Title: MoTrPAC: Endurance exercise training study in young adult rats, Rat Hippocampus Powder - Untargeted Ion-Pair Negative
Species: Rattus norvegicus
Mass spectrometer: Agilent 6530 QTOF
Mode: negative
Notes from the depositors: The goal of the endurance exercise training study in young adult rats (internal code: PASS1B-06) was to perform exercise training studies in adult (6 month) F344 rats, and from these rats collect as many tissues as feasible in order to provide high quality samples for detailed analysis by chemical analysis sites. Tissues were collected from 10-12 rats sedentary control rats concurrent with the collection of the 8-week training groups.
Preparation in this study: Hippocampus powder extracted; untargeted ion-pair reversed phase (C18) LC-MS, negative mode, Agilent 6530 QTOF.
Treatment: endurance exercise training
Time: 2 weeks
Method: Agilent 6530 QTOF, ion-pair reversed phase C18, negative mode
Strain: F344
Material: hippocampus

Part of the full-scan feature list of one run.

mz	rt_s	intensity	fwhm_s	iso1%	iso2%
601.035	791	1.8e3	10	-	-
789.030	791	1.7e3	6	42	-
643.035	791	1.7e3	10	-	-
667.035	791	1.6e3	5	-	-
591.039	791	1.2e3	32	-	-
463.132	791	1.0e3	5	-	-
595.998	791	9.4e2	10	-	-
771.034	792	1.6e3	17	-	-
860.050	792	9.5e2	12	-	-
691.035	793	2.2e3	59	-	-
675.037	793	2.0e3	26	-	-
551.030	793	1.7e3	49	-	-
839.041	793	1.5e3	18	-	-
623.039	793	1.4e3	13	-	-
609.030	793	1.4e3	24	-	-
655.041	793	1.4e3	30	-	-
575.035	793	1.4e3	19	-	-
599.020	793	1.3e3	8	-	-
553.026	793	1.2e3	12	-	-
838.041	793	1.0e3	8	-	-
651.030	794	1.8e3	42	-	-
873.041	794	1.8e3	12	-	-
565.030	794	1.1e3	7	-	-
547.034	794	1.0e3	20	-	-
939.056	794	9.9e2	10	-	-
715.037	795	1.9e3	15	-	-
851.054	795	1.6e3	10	-	-
597.029	795	1.4e3	29	-	-
537.025	795	1.3e3	9	-	-
605.031	795	1.3e3	19	-	-
635.032	795	1.2e3	11	-	-
877.063	795	9.9e2	15	-	-
836.042	795	9.9e2	9	-	-
721.030	796	2.2e3	10	38	-
709.032	796	2.0e3	23	48	-
469.028	796	2.0e3	58	-	-
783.053	796	1.8e3	25	-	-
601.029	796	1.8e3	26	-	-
737.041	796	1.7e3	17	-	-
671.039	796	1.7e3	46	-	-
699.039	796	1.5e3	7	-	-
786.034	796	1.0e3	6	-	-
1063.029	796	9.9e2	10	-	-
803.048	797	2.0e3	14	-	-
659.038	797	1.7e3	34	-	-
847.044	797	1.7e3	16	-	-
631.039	797	1.7e3	11	-	-
875.042	797	1.5e3	6	-	-
923.049	797	1.3e3	27	-	-
597.043	797	1.3e3	11	-	-
756.050	797	1.0e3	9	-	-
567.019	797	9.9e2	8	-	-
963.033	797	9.7e2	6	-	-
625.040	798	1.8e3	23	-	-
689.046	798	1.7e3	20	-	-
919.040	798	1.7e3	9	-	-
593.029	798	1.6e3	7	46	-
865.047	798	1.6e3	16	-	-
545.020	798	1.1e3	26	-	-
925.064	798	1.1e3	10	-	-
784.046	798	1.0e3	9	-	-
785.040	799	2.0e3	18	-	-
713.039	799	1.8e3	28	-	-
771.047	799	1.8e3	11	-	-
829.049	799	1.6e3	26	-	-
583.034	799	1.5e3	23	-	-
768.060	799	1.4e3	13	-	-
899.056	799	1.3e3	10	-	-
636.020	799	1.3e3	8	-	-
903.054	799	1.2e3	19	-	-
798.048	799	1.1e3	9	-	-
933.054	799	1.1e3	25	-	-
794.037	799	1.0e3	5	-	-
740.041	799	1.0e3	16	-	-
814.054	799	1.0e3	14	-	-
969.061	799	9.9e2	22	-	-
676.045	799	9.8e2	12	-	-
722.046	799	9.8e2	16	-	-
537.014	799	9.5e2	14	-	-
750.025	799	9.4e2	12	-	-
606.036	799	9.3e2	10	-	-
633.033	800	2.1e3	40	49	-
669.034	800	1.8e3	41	-	-
685.048	800	1.4e3	19	-	-
804.047	800	1.0e3	12	-	-
638.022	800	9.8e2	8	-	-
959.068	800	9.7e2	9	-	-
947.042	800	9.3e2	11	-	-
825.045	801	2.0e3	18	-	-
717.042	801	1.9e3	43	-	-
748.036	801	1.9e3	9	-	-
953.046	801	1.8e3	33	-	-
845.057	801	1.4e3	18	51	-
700.027	801	1.3e3	13	-	-
575.029	801	1.2e3	17	-	-
587.025	801	1.2e3	7	-	-
935.053	801	1.1e3	11	-	-
614.031	801	1.1e3	34	-	-
840.047	801	1.0e3	8	-	-
821.043	802	2.2e3	7	-	-
805.041	802	1.8e3	25	-	-
641.040	802	1.6e3	31	-	-
849.045	802	1.5e3	28	51	-
613.030	802	1.3e3	6	-	-
919.057	802	1.2e3	10	-	-
655.031	803	2.0e3	6	-	-
707.036	803	1.9e3	20	-	-
889.049	803	1.5e3	15	-	-
917.059	803	1.3e3	27	-	-
511.019	803	1.3e3	24	-	-
744.041	803	1.1e3	11	-	-
832.052	803	1.1e3	17	-	-
585.029	803	1.0e3	10	-	-
664.042	803	9.3e2	12	-	-
897.054	804	1.6e3	16	-	-
622.041	804	1.0e3	17	-	-
709.040	805	2.3e3	23	-	-
793.037	805	2.3e3	8	-	-
841.044	805	2.0e3	20	-	-
472.004	805	1.9e3	24	-	-
615.032	805	1.7e3	18	-	-
871.048	805	1.6e3	17	53	-
659.044	805	1.6e3	8	-	-
909.058	805	1.4e3	43	-	-
678.016	805	1.4e3	9	-	-
812.045	805	1.2e3	9	-	-
884.069	805	1.1e3	7	-	-
736.044	805	1.1e3	9	-	-
816.053	805	1.1e3	17	-	-
955.079	805	1.1e3	7	-	-
758.057	805	1.0e3	9	-	-
665.038	806	2.5e3	23	-	-
514.285	806	2.2e3	5	-	-
677.037	806	2.2e3	51	-	-
673.039	806	2.1e3	41	-	-
781.050	806	2.0e3	43	-	-
789.043	806	1.9e3	10	-	-
458.239	806	1.9e3	4	-	-
647.034	806	1.7e3	46	-	-
881.060	806	1.7e3	12	-	-
903.051	806	1.5e3	12	-	-
921.064	806	1.3e3	20	-	-
856.055	806	9.9e2	5	-	-
563.027	806	9.4e2	28	-	-
697.037	807	2.5e3	23	48	-
847.056	807	2.4e3	24	-	-
807.042	807	2.4e3	28	-	-
777.036	807	2.2e3	12	-	-
813.044	807	2.2e3	36	-	-
703.040	807	2.2e3	42	-	-
859.051	807	2.1e3	25	51	83
737.048	807	2.0e3	16	-	-
819.047	807	1.9e3	35	-	-
757.037	807	1.9e3	8	-	-
661.039	807	1.7e3	39	-	-
609.034	807	1.4e3	10	-	-
802.044	807	1.4e3	8	-	-
754.052	807	1.4e3	18	-	-
607.035	807	1.4e3	22	-	-
613.026	807	1.3e3	19	-	-
937.060	807	1.3e3	15	-	-
961.064	807	1.1e3	26	-	-
929.048	807	1.1e3	8	-	-
608.032	807	1.0e3	8	-	-
795.044	808	2.2e3	32	-	-
791.047	808	2.2e3	40	-	-
793.051	808	2.1e3	27	-	-
731.040	808	2.1e3	28	52	-
815.049	808	1.9e3	28	-	-
901.065	808	1.9e3	15	-	-
687.039	808	1.9e3	24	63	-
631.029	808	1.5e3	28	-	-
772.052	808	1.5e3	10	-	-
893.064	808	1.4e3	20	-	-
929.066	808	1.4e3	25	-	-
891.041	808	1.4e3	27	-	-
115.921	808	1.3e3	42	-	-
955.057	808	1.2e3	7	-	-
692.047	808	1.2e3	23	-	-
596.001	808	1.1e3	11	-	-
826.041	808	1.1e3	7	-	-
603.013	808	1.1e3	14	-	-
624.047	808	1.0e3	5	-	-
846.066	808	1.0e3	11	-	-
842.051	808	1.0e3	10	-	-
555.354	809	2.8e3	5	45	-
745.038	809	2.4e3	31	-	-
761.048	809	2.4e3	20	-	-
679.039	809	2.2e3	30	50	86
789.056	809	2.2e3	6	-	-
683.038	809	2.0e3	33	-	-
827.045	809	2.0e3	14	-	-
805.051	809	2.0e3	11	-	-
885.047	809	1.9e3	25	-	-
617.029	809	1.3e3	24	62	-
949.063	809	1.2e3	17	-	-
112.986	809	1.2e3	32	-	-
750.062	809	1.1e3	16	-	-
943.066	809	1.0e3	15	-	-
670.037	809	1.0e3	23	-	-
